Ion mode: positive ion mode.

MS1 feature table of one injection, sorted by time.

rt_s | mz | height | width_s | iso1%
882 | 241.883 | 1.7e1 | 4 | -
882 | 271.083 | 5.6e1 | 2 | 25
882 | 354.320 | 2.6e1 | 4 | -
882 | 536.153 | 2.0e1 | 6 | -
882 | 604.545 | 2.0e1 | 7 | -
882 | 603.530 | 1.4e1 | 7 | -
882 | 588.505 | 1.4e1 | 2 | -
883 | 431.204 | 2.2e1 | 10 | -
883 | 510.476 | 1.7e1 | 5 | -
883 | 496.450 | 2.4e1 | 6 | -
883 | 608.561 | 2.3e1 | 7 | -
883 | 734.374 | 1.7e1 | 3 | -
883 | 313.898 | 1.4e1 | 5 | -
884 | 141.988 | 3.5e1 | 6 | -
884 | 578.512 | 1.7e1 | 3 | -
884 | 540.161 | 4.9e1 | 3 | -
884 | 620.583 | 2.4e1 | 4 | -
884 | 590.526 | 2.1e1 | 6 | -
884 | 337.263 | 1.9e1 | 3 | -
884 | 138.974 | 1.4e1 | 5 | -
885 | 550.492 | 2.3e1 | 4 | -
885 | 115.970 | 2.3e1 | 9 | -
885 | 602.520 | 1.4e1 | 4 | -
885 | 743.380 | 6.2e1 | 7 | 44
886 | 536.482 | 3.0e1 | 5 | -
886 | 145.958 | 2.9e1 | 4 | -
886 | 658.565 | 1.6e1 | 6 | -
886 | 243.882 | 5.5e1 | 3 | -
886 | 314.265 | 5.0e1 | 6 | -
886 | 271.084 | 3.9e1 | 3 | -
886 | 291.603 | 2.0e1 | 6 | -
886 | 158.966 | 1.4e1 | 4 | -
887 | 449.240 | 5.4e1 | 7 | -
887 | 633.368 | 1.4e1 | 4 | -
887 | 184.983 | 7.7e1 | 8 | -
887 | 270.090 | 6.3e1 | 7 | -
887 | 673.376 | 5.0e1 | 13 | -
887 | 851.472 | 3.0e1 | 6 | -
887 | 692.402 | 1.7e1 | 4 | -
888 | 223.984 | 3.2e1 | 12 | -
